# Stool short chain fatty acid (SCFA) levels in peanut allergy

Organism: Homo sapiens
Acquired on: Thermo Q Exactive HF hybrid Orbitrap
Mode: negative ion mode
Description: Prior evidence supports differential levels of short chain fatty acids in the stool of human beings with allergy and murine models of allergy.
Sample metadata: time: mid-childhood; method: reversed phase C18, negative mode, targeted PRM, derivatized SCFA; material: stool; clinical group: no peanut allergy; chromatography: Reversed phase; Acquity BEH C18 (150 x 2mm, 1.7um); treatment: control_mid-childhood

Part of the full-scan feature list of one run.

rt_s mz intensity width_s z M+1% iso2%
241 215.0095 2.8e6 5 1 11 -
241 162.0189 4.1e5 4 1 9 -
241 171.0193 1.9e5 5 - - -
241 233.1545 2.7e5 8 1 17 -
244 184.9181 7.7e4 6 - - -
245 157.0511 6.8e4 3 - - -
247 192.9283 3.5e5 25 - - -
247 338.8590 6.4e4 10 - - -
247 194.9238 1.4e5 24 - - -
248 290.8539 6.7e4 13 - - -
250 239.9029 6.9e4 25 - - -
250 217.8652 9.6e4 17 - - -
251 260.9164 1.0e5 27 - - -
252 184.9154 6.6e4 56 - - -
254 197.8074 5.7e5 22 - - -
254 205.8393 4.6e5 18 - - -
254 207.8363 4.4e5 19 - - -
254 195.8103 4.3e5 22 - - -
254 199.8045 2.7e5 22 - - -
254 209.8334 1.5e5 18 - - -
254 201.8016 6.0e4 22 - - -
255 241.8824 7.6e4 24 - - -
257 255.8221 7.3e4 24 - - -
258 232.0032 1.3e5 7 - - -
262 257.8192 6.6e4 33 - - -
268 161.0115 8.0e4 49 - - -
277 159.0402 5.2e4 52 - - -
278 225.0627 7.9e4 58 - - -
278 153.0409 5.3e4 61 - - -
279 212.0673 7.4e4 54 - - -
279 198.0515 6.2e4 54 - - -
279 202.0386 5.3e4 55 - - -
279 274.0948 5.2e4 50 - - -
279 155.0565 5.7e4 74 - - -
281 165.0410 1.3e5 76 - - -
281 156.0406 1.0e5 59 - - -
281 207.0520 9.2e4 56 - - -
281 237.0628 9.0e4 48 - - -
281 195.0519 8.3e4 45 - - -
281 166.0250 5.9e4 57 - - -
281 194.0678 5.8e4 77 - - -
281 192.0409 5.7e4 48 - - -
281 176.0458 1.5e5 74 - - -
281 223.0834 1.0e5 83 - - -
281 233.0679 8.0e4 63 - - -
282 184.0277 5.3e4 56 - - -
282 162.0301 1.1e5 62 - - -
282 167.0566 1.4e5 88 - - -
284 173.9255 9.0e4 100 - - -
285 152.0456 4.1e5 82 1 8 -
285 221.0678 1.4e5 63 - - -
285 177.0411 1.2e5 46 - - -
285 208.0724 9.4e4 71 - - -
285 262.0947 8.1e4 73 - - -
285 251.0786 7.0e4 49 - - -
285 260.0790 6.1e4 75 - - -
285 154.0249 6.0e4 57 - - -
285 206.0567 5.8e4 46 - - -
285 253.0943 5.7e4 46 - - -
285 224.0787 5.5e4 43 - - -
285 186.0515 5.3e4 47 - - -
285 222.0629 5.2e4 66 - - -
285 161.0460 2.5e5 93 - - -
285 197.0675 9.2e4 69 - - -
285 190.0616 8.7e4 77 - - -
285 189.0412 7.7e4 59 - - -
285 278.0896 6.2e4 53 - - -
285 219.0521 5.7e4 42 - - -
285 156.9746 5.6e4 48 - - -
285 173.0827 5.6e4 76 - - -
285 264.0740 5.5e4 46 - - -
286 209.0676 1.6e5 71 - - -
286 236.0788 9.5e4 46 - - -
286 248.0789 9.0e4 71 - - -
286 250.0946 7.0e4 71 - - -
286 183.0517 6.2e4 53 - - -
286 163.0505 5.5e4 43 - - -
286 208.0836 5.5e4 66 - - -
286 275.0901 5.4e4 77 - - -
292 170.0563 1.4e5 64 - - -
292 239.0785 8.6e4 46 - - -
292 211.0833 6.9e4 55 - - -
292 266.0897 5.6e4 43 - - -
292 155.9905 1.1e5 76 - - -
294 210.0517 9.5e4 35 - - -
303 212.8344 7.4e4 113 - - -
316 214.8326 6.4e4 110 - - -
320 247.0836 8.0e4 7 - - -
320 263.0787 1.2e6 6 1 12 -
320 331.0663 7.0e4 5 - - -
338 224.0674 1.4e5 6 - - -
341 180.0408 5.8e5 10 1 8 -
342 173.0827 6.0e4 10 - - -
351 215.8681 6.6e4 24 - - -
351 205.8391 2.4e5 17 - - -
351 207.8363 2.3e5 15 - - -
353 194.0101 7.7e4 3 - - -
353 265.0635 1.0e5 6 - - -
354 196.0691 1.7e5 7 - - -
354 341.9984 7.4e4 6 - - -
354 178.0250 5.8e4 7 - - -
354 197.0752 2.4e7 7 1 9 1
354 198.0725 2.7e5 6 1 9 -
354 233.0524 1.1e6 6 1 8 33
354 195.0538 1.9e5 5 - - -
354 231.0369 7.4e4 6 - - -
355 199.0819 7.7e4 7 - - -
355 230.0335 8.9e5 6 - - -
355 181.0803 3.3e5 7 1 10 -
355 232.0306 3.2e5 5 - - -
355 260.0716 1.1e5 5 - - -
355 196.0673 1.1e5 3 - - -
355 262.0446 8.9e4 6 - - -
355 183.0959 6.0e4 6 - - -
355 194.0566 2.0e7 7 1 9 1
355 178.0615 3.8e5 9 1 12 -
355 193.0489 1.3e5 7 - - -
355 257.0527 7.2e4 5 - - -
355 205.9372 6.2e4 10 - - -
356 197.1259 8.4e4 1 - - -
356 409.9860 5.3e4 7 - - -
356 173.0827 6.5e4 7 - - -
356 338.9795 5.9e4 7 - - -
356 196.0632 5.6e4 7 - - -
357 187.0064 9.0e4 50 - - -
358 236.9293 6.1e4 208 - - -
368 197.0676 7.1e4 4 - - -
368 173.0827 6.8e4 14 - - -
368 210.0781 6.3e4 3 - - -
375 266.0783 7.2e4 5 - - -
375 233.9534 6.3e4 5 - - -
418 213.0891 6.8e4 34 - - -
418 206.0568 5.8e4 6 - - -
419 205.9372 6.8e4 21 - - -
420 213.0484 1.5e5 2 - - -
421 187.0969 1.2e5 25 1 14 -
422 426.0145 6.7e4 6 - - -
422 315.0296 5.7e4 6 - - -
423 180.9228 1.1e5 11 - - -
423 311.0812 6.7e4 5 - - -
423 213.1036 3.4e7 6 1 9 1
423 249.0808 1.8e6 5 1 10 34
423 197.1087 3.8e5 6 1 10 -
423 281.0917 1.5e5 6 1 14 -
423 209.8335 7.7e4 5 - - -
423 427.2158 6.3e4 4 - - -
423 337.9692 6.0e4 6 - - -
423 212.0977 9.2e5 5 - - -
423 276.0998 1.7e5 6 - - -
423 358.0269 9.1e4 6 - - -
423 199.1244 8.4e4 6 - - -
424 214.1009 3.8e5 6 1 12 -
424 171.0669 2.1e5 19 1 13 -
424 172.0509 9.8e4 2 - - -
424 262.0946 7.2e4 1 - - -
424 273.1108 7.2e4 1 - - -
424 256.0840 5.5e4 2 - - -
424 215.0570 5.5e4 1 - - -
424 215.1103 1.2e5 6 - - -
424 274.0948 6.8e4 4 - - -
424 257.0792 5.7e4 1 - - -
424 298.1058 5.2e4 1 - - -
424 213.1601 1.6e5 4 - - -
425 245.0527 5.3e4 6 - - -
426 192.0773 1.6e5 7 - - -
426 207.0646 5.3e4 5 - - -
426 246.0464 1.5e5 5 - - -
426 209.0697 1.0e5 4 - - -
426 208.0724 1.1e7 6 1 10 -
426 244.0493 4.7e5 6 - - -
436 256.0840 5.6e4 2 - - -
453 296.1444 9.1e4 5 1 18 -
453 272.0349 9.2e4 5 - - -
458 210.0516 5.6e4 6 - - -
472 240.0890 9.4e4 3 - - -
472 220.0725 6.2e4 9 - - -
484 159.0667 4.5e5 14 - - -
484 225.0892 1.3e5 13 - - -
485 177.0774 3.6e5 15 - - -
485 227.1048 6.8e4 13 - - -
490 193.0725 3.2e5 16 - - -
490 189.0411 8.6e4 10 - - -
491 203.9391 2.2e5 152 - - -
491 225.0488 2.0e5 2 - - -
491 300.0991 8.1e4 4 - - -
492 194.9732 4.7e5 19 - - -
493 226.1042 5.7e5 6 1 10 7
493 293.0949 2.5e5 5 1 10 -
493 451.2221 1.6e5 4 - - -
493 264.0844 9.7e4 4 - - -
493 205.9368 8.4e4 7 - - -
493 438.0174 6.5e4 6 - - -
493 327.0326 6.4e4 13 - - -
493 225.1068 5.7e7 6 1 11 -
493 209.1119 5.3e5 13 1 12 -
493 262.0874 2.4e5 3 - - -
493 224.1003 1.8e5 5 - - -
493 211.1276 1.3e5 6 - - -
493 323.0842 7.5e4 6 - - -
493 339.0876 6.6e4 5 - - -
